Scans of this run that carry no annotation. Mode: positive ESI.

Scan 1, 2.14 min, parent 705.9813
mass                relative abundance
201.000             11
541.182             12
582.022             15
602.020             77
603.025             12
644.015             100
645.006             20
666.246             12
685.973             16
705.975             82

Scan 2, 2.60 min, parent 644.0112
mass                relative abundance
308.986             13
333.980             16
517.987             13
538.096             14
541.988             13
562.024             26
602.016             78
603.032             26
604.052             14
644.014             100

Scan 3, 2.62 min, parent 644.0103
mass                relative abundance
227.959             15
288.943             16
455.984             31
477.976             15
538.017             22
540.002             22
601.880             17
602.036             100
603.030             19
639.971             32

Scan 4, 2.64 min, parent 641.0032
mass                relative abundance
125.994             11
278.977             8
455.962             9
539.997             11
582.038             9
583.020             12
601.966             8
602.020             100
602.102             10
603.029             31

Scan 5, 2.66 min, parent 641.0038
mass                relative abundance
156.998             6
270.971             7
394.095             7
456.009             7
518.015             6
538.014             9
582.024             13
602.024             100
603.019             10
641.006             18

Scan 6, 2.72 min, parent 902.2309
mass                relative abundance
179.094             9
216.919             9
281.208             20
282.223             14
535.969             10
591.611             11
644.016             100
706.014             13
713.915             10
739.954             14

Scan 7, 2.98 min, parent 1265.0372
mass                relative abundance
215.027             11
301.072             14
571.781             11
608.424             12
643.840             10
644.009             100
645.022             36
753.314             13
882.738             11
938.086             40

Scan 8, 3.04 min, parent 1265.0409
mass                relative abundance
272.950             10
414.862             9
492.584             9
596.738             10
644.012             100
644.110             9
644.328             10
645.015             60
823.312             10
828.865             9

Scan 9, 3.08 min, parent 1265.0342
mass                relative abundance
251.123             11
309.211             10
560.988             10
622.020             12
643.869             10
644.013             100
644.664             10
645.013             40
834.300             10
1031.256            11

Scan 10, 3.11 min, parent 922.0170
mass                relative abundance
239.123             14
254.925             15
292.899             13
454.920             13
504.539             13
622.028             37
644.012             16
753.935             14
864.999             16
922.014             100

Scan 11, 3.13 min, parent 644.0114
mass                relative abundance
167.000             11
393.969             13
475.931             9
518.003             11
540.014             19
599.946             10
601.964             16
602.027             62
622.044             9
644.009             100

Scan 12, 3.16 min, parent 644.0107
mass                relative abundance
373.959             17
405.951             15
517.999             16
540.004             16
582.017             15
602.021             100
603.025             28
639.975             18
641.008             20
644.010             67

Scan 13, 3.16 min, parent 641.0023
mass                relative abundance
169.134             7
187.108             8
289.972             7
309.984             11
518.004             9
601.947             7
602.024             100
602.087             8
603.025             13
604.024             8

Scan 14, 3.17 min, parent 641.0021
mass                relative abundance
258.905             6
306.905             8
417.167             7
425.079             6
507.720             6
582.024             15
601.965             10
602.028             100
603.043             23
641.007             18

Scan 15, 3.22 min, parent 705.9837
mass                relative abundance
161.050             11
276.878             11
370.971             13
559.241             13
569.065             13
575.935             21
602.034             37
603.025             11
644.014             100
659.696             11

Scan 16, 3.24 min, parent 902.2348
mass                relative abundance
218.093             8
277.138             12
281.205             100
438.000             7
440.090             8
503.060             11
606.843             8
644.008             41
645.014             11
649.477             9

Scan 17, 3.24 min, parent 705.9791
mass                relative abundance
368.996             16
540.997             13
544.188             15
582.015             15
602.013             13
603.035             14
644.009             100
645.018             35
657.967             16
705.976             42

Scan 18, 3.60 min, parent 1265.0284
mass                relative abundance
285.148             9
625.248             9
643.930             10
644.001             100
644.087             8
645.015             20
646.009             24
850.190             9
891.949             8
1056.705            8

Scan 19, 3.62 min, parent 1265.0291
mass                relative abundance
345.101             8
532.589             7
573.813             9
641.808             9
643.951             7
644.012             100
645.019             12
646.049             7
757.476             10
955.858             8

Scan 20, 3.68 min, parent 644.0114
mass                relative abundance
268.986             12
332.021             12
455.956             14
456.990             13
476.993             12
538.008             14
557.947             15
582.019             23
602.020             100
603.029             14

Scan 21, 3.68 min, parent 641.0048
mass                relative abundance
102.054             8
189.090             7
452.869             8
458.918             6
476.008             10
514.404             6
542.002             6
602.023             100
603.024             16
640.998             21

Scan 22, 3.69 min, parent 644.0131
mass                relative abundance
289.944             14
308.235             13
518.007             16
519.012             14
560.991             14
562.008             14
602.024             100
619.966             13
639.975             26
644.019             52

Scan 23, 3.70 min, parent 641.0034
mass                relative abundance
310.987             7
339.001             8
453.091             8
455.987             8
539.003             8
582.018             12
601.948             9
602.024             100
603.020             14
641.009             32

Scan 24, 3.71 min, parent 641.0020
mass                relative abundance
338.950             6
422.857             6
476.928             6
478.079             6
498.000             7
515.863             6
582.072             6
602.025             100
603.026             8
604.014             6

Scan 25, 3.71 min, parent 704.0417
mass                relative abundance
270.981             16
340.945             17
353.969             18
403.036             17
476.074             16
602.023             36
643.919             16
644.017             100
645.025             33
685.973             18

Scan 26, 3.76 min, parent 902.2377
mass                relative abundance
140.068             20
281.206             24
375.946             16
466.818             18
529.467             16
622.021             25
624.025             17
644.012             100
645.016             22
706.001             16

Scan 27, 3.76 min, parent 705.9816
mass                relative abundance
294.282             13
446.423             13
458.775             14
538.922             13
582.019             17
644.007             100
645.010             30
645.042             17
685.972             19
705.972             26

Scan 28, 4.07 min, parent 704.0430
mass                relative abundance
177.127             15
440.942             17
527.016             15
533.958             15
561.740             15
563.497             16
602.014             21
644.016             100
645.007             37
686.149             16

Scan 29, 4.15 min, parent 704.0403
mass                relative abundance
143.069             16
271.056             16
469.074             20
563.498             18
582.808             16
602.015             23
621.553             20
622.025             19
644.014             100
645.008             21

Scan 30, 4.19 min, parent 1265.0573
mass                relative abundance
301.217             7
418.716             6
517.664             6
549.439             10
588.946             7
622.036             15
644.011             100
814.821             6
1043.863            10
1255.942            10

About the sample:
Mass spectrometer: maXis
Method: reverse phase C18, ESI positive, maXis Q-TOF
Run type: blank
Project: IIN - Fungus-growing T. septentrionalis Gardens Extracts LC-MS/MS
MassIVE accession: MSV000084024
